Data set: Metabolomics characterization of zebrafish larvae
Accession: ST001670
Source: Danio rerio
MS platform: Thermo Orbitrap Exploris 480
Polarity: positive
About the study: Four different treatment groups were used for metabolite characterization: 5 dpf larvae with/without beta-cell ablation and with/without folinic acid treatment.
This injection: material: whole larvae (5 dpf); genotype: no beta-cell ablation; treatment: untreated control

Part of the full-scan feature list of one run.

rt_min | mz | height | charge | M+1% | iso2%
7.52 | 513.027 | 4.9e5 | - | - | -
7.52 | 249.156 | 3.2e5 | - | - | -
7.52 | 85.076 | 2.7e5 | - | - | -
7.52 | 142.035 | 2.2e5 | - | - | -
7.52 | 482.150 | 1.3e5 | - | - | -
7.52 | 349.135 | 1.3e5 | - | - | -
7.52 | 597.051 | 1.1e5 | - | - | -
7.52 | 93.065 | 1.1e5 | - | - | -
7.52 | 512.025 | 1.1e5 | - | - | -
7.52 | 547.972 | 1.1e5 | - | - | -
7.52 | 494.996 | 9.5e4 | - | - | -
7.52 | 200.023 | 9.4e4 | - | - | -
7.52 | 506.945 | 8.7e4 | - | - | -
7.52 | 589.055 | 8.6e4 | - | - | -
7.52 | 889.911 | 8.2e4 | - | - | -
7.52 | 99.055 | 7.6e4 | - | - | -
7.52 | 376.146 | 7.2e4 | - | - | -
7.53 | 495.999 | 6.5e5 | - | - | -
7.53 | 335.095 | 3.0e5 | - | - | -
7.53 | 163.110 | 2.3e5 | - | - | -
7.53 | 574.024 | 2.2e5 | - | - | -
7.53 | 352.122 | 1.8e5 | - | - | -
7.53 | 578.031 | 1.7e5 | - | - | -
7.53 | 744.229 | 1.4e5 | - | - | -
7.53 | 319.125 | 1.0e5 | - | - | -
7.53 | 585.048 | 8.8e4 | - | - | -
7.53 | 886.990 | 8.5e4 | - | - | -
7.53 | 715.362 | 7.3e4 | - | - | -
7.54 | 154.059 | 3.8e5 | - | - | -
7.54 | 888.456 | 3.5e5 | - | - | -
7.54 | 170.033 | 3.3e5 | - | - | -
7.54 | 639.073 | 3.0e5 | 1 | 16 | -
7.54 | 191.066 | 2.2e5 | - | - | -
7.54 | 306.177 | 1.3e5 | - | - | -
7.54 | 887.685 | 1.1e5 | - | - | -
7.54 | 616.046 | 9.0e4 | - | - | -
7.56 | 887.839 | 7.0e5 | - | - | -
7.56 | 367.150 | 4.3e5 | 1 | 23 | -
7.56 | 168.103 | 4.2e5 | - | - | -
7.56 | 891.297 | 1.9e5 | - | - | -
7.56 | 230.045 | 1.5e5 | - | - | -
7.56 | 886.838 | 1.4e5 | - | - | -
7.56 | 214.067 | 1.3e5 | - | - | -
7.56 | 888.688 | 1.0e5 | - | - | -
7.56 | 358.113 | 1.0e5 | - | - | -
7.56 | 167.099 | 9.2e4 | - | - | -
7.56 | 136.048 | 8.7e4 | - | - | -
7.56 | 112.076 | 8.7e4 | - | - | -
7.57 | 132.072 | 4.3e5 | - | - | -
7.57 | 323.075 | 3.6e5 | 1 | 9 | -
7.57 | 376.183 | 1.3e5 | - | - | -
7.58 | 496.015 | 3.9e5 | - | - | -
7.58 | 888.610 | 2.5e5 | - | - | -
7.58 | 156.042 | 1.6e5 | - | - | -
7.58 | 505.004 | 1.4e5 | - | - | -
7.58 | 199.039 | 1.1e5 | - | - | -
7.58 | 374.129 | 1.1e5 | - | - | -
7.58 | 197.090 | 9.9e4 | - | - | -
7.58 | 184.094 | 9.6e4 | - | - | -
7.58 | 495.011 | 9.2e4 | - | - | -
7.58 | 170.058 | 8.9e4 | - | - | -
7.59 | 488.235 | 4.2e5 | - | - | -
7.59 | 267.095 | 8.3e4 | - | - | -
7.59 | 243.109 | 8.2e4 | - | - | -
7.60 | 86.060 | 5.6e5 | - | - | -
7.60 | 144.102 | 2.6e5 | - | - | -
7.60 | 515.329 | 2.5e5 | - | - | -
7.60 | 118.123 | 1.7e5 | - | - | -
7.60 | 884.763 | 8.4e4 | - | - | -
7.60 | 199.108 | 8.3e4 | - | - | -
7.61 | 283.046 | 4.4e5 | - | - | -
7.61 | 246.111 | 4.1e5 | - | - | -
7.61 | 649.022 | 2.3e5 | - | - | -
7.61 | 164.008 | 1.8e5 | - | - | -
7.61 | 538.014 | 1.2e5 | - | - | -
7.61 | 534.173 | 1.2e5 | - | - | -
7.61 | 514.326 | 1.2e5 | - | - | -
7.61 | 230.090 | 9.2e4 | - | - | -
7.61 | 305.152 | 9.0e4 | - | - | -
7.61 | 665.017 | 7.6e4 | - | - | -
7.61 | 244.130 | 7.4e4 | - | - | -
7.62 | 173.128 | 7.9e5 | 1 | 9 | -
7.62 | 539.017 | 4.9e5 | - | - | -
7.62 | 197.129 | 4.7e5 | - | - | -
7.62 | 291.130 | 3.7e5 | - | - | -
7.62 | 187.108 | 2.3e5 | - | - | -
7.62 | 389.180 | 1.3e5 | - | - | -
7.62 | 611.067 | 1.2e5 | - | - | -
7.62 | 129.066 | 9.0e4 | - | - | -
7.62 | 405.198 | 8.1e4 | - | - | -
7.62 | 207.053 | 7.4e4 | - | - | -
7.63 | 228.143 | 4.3e5 | 1 | 15 | -
7.63 | 231.170 | 3.7e5 | - | - | -
7.63 | 385.220 | 1.4e5 | - | - | -
7.63 | 227.139 | 1.4e5 | - | - | -
7.63 | 160.108 | 1.1e5 | - | - | -
7.63 | 514.299 | 1.0e5 | - | - | -
7.63 | 158.117 | 8.4e4 | - | - | -
7.63 | 328.125 | 8.3e4 | - | - | -
7.63 | 424.193 | 7.8e4 | - | - | -
7.63 | 196.125 | 7.7e4 | - | - | -
7.65 | 109.081 | 6.6e5 | - | - | -
7.65 | 102.055 | 5.6e5 | - | - | -
7.65 | 74.060 | 5.2e5 | - | - | -
7.65 | 79.043 | 4.8e5 | - | - | -
7.65 | 152.071 | 2.1e5 | - | - | -
7.65 | 196.097 | 1.2e5 | - | - | -
7.65 | 419.188 | 9.2e4 | - | - | -
7.65 | 105.068 | 8.8e4 | - | - | -
7.65 | 124.073 | 8.4e4 | - | - | -
7.65 | 107.065 | 8.3e4 | - | - | -
7.66 | 191.103 | 8.0e5 | 1 | 10 | -
7.66 | 280.092 | 6.5e5 | 1 | 9 | -
7.66 | 296.066 | 4.7e5 | - | - | -
7.66 | 183.128 | 1.6e5 | - | - | -
7.66 | 91.071 | 9.8e4 | - | - | -
7.66 | 218.114 | 9.7e4 | - | - | -
7.66 | 201.123 | 8.1e4 | - | - | -
7.67 | 114.066 | 7.9e5 | 1 | 7 | -
7.67 | 441.111 | 6.5e5 | 1 | 20 | -
7.67 | 252.144 | 4.9e5 | - | - | -
7.67 | 166.115 | 4.5e5 | - | - | -
7.67 | 181.106 | 4.5e5 | - | - | -
7.67 | 332.145 | 4.0e5 | - | - | -
7.67 | 166.102 | 3.7e5 | - | - | -
7.67 | 189.123 | 2.8e5 | - | - | -
7.67 | 515.213 | 2.6e5 | - | - | -
7.67 | 391.182 | 2.3e5 | - | - | -
7.67 | 454.135 | 2.1e5 | - | - | -
7.67 | 199.144 | 1.6e5 | - | - | -
7.67 | 177.087 | 1.6e5 | - | - | -
7.67 | 425.045 | 1.4e5 | - | - | -
7.67 | 296.091 | 1.2e5 | - | - | -
7.67 | 224.128 | 1.0e5 | - | - | -
7.67 | 459.146 | 9.4e4 | - | - | -
7.67 | 165.111 | 8.3e4 | - | - | -
7.67 | 174.076 | 7.5e4 | - | - | -
7.67 | 445.202 | 7.5e4 | - | - | -
7.68 | 520.158 | 6.3e5 | 1 | 14 | 12
7.68 | 275.081 | 2.8e5 | - | - | -
7.68 | 507.133 | 2.0e5 | - | - | -
7.68 | 261.102 | 1.7e5 | - | - | -
7.68 | 294.145 | 1.5e5 | - | - | -
7.68 | 170.096 | 1.5e5 | - | - | -
7.68 | 519.154 | 1.3e5 | - | - | -
7.68 | 377.167 | 1.2e5 | - | - | -
7.68 | 331.093 | 1.1e5 | - | - | -
7.68 | 366.214 | 9.5e4 | - | - | -
7.68 | 484.117 | 9.3e4 | - | - | -
7.69 | 441.176 | 4.7e5 | - | - | -
7.69 | 304.162 | 2.3e5 | - | - | -
7.69 | 305.135 | 1.8e5 | - | - | -
7.69 | 288.095 | 1.5e5 | - | - | -
7.69 | 115.087 | 1.4e5 | - | - | -
7.69 | 198.124 | 1.1e5 | - | - | -
7.69 | 229.067 | 9.7e4 | - | - | -
7.69 | 171.076 | 9.3e4 | - | - | -
7.69 | 425.266 | 8.1e4 | - | - | -
7.69 | 405.173 | 7.7e4 | - | - | -
7.69 | 111.092 | 7.4e4 | - | - | -
7.70 | 153.084 | 8.0e5 | - | - | -
7.70 | 148.074 | 6.4e5 | - | - | -
7.70 | 176.128 | 4.7e5 | - | - | -
7.70 | 440.120 | 3.6e5 | - | - | -
7.70 | 242.115 | 3.1e5 | - | - | -
7.70 | 264.119 | 2.6e5 | - | - | -
7.70 | 375.224 | 2.2e5 | - | - | -
7.70 | 410.221 | 1.8e5 | - | - | -
7.70 | 654.072 | 1.7e5 | - | - | -
7.70 | 89.055 | 1.6e5 | - | - | -
7.70 | 222.077 | 1.3e5 | - | - | -
7.71 | 169.058 | 5.9e5 | - | - | -
7.71 | 76.076 | 3.0e5 | - | - | -
7.71 | 185.071 | 2.5e5 | - | - | -
7.71 | 185.032 | 2.0e5 | - | - | -
7.71 | 325.092 | 1.8e5 | - | - | -
7.71 | 399.129 | 1.8e5 | - | - | -
7.71 | 341.128 | 1.8e5 | - | - | -
7.71 | 362.133 | 1.7e5 | - | - | -
7.71 | 238.045 | 1.3e5 | - | - | -
7.71 | 152.081 | 1.2e5 | - | - | -
7.71 | 293.146 | 1.2e5 | - | - | -
7.71 | 182.092 | 9.9e4 | - | - | -
7.71 | 315.115 | 8.9e4 | - | - | -
7.71 | 369.213 | 7.8e4 | - | - | -
7.73 | 405.209 | 6.7e5 | 1 | 18 | -
7.73 | 198.052 | 2.2e5 | - | - | -
7.73 | 153.090 | 1.6e5 | - | - | -
7.73 | 226.050 | 1.1e5 | - | - | -
7.73 | 691.070 | 8.4e4 | - | - | -
7.73 | 193.155 | 8.1e4 | - | - | -
7.74 | 222.029 | 6.8e5 | - | - | -
7.74 | 88.039 | 3.3e5 | - | - | -
7.74 | 135.060 | 1.4e5 | - | - | -
7.74 | 125.000 | 1.1e5 | - | - | -
7.74 | 212.120 | 7.6e4 | - | - | -
7.75 | 385.129 | 2.6e5 | - | - | -
7.75 | 276.155 | 1.8e5 | - | - | -
7.75 | 258.145 | 1.5e5 | - | - | -
7.76 | 81.045 | 6.6e5 | - | - | -
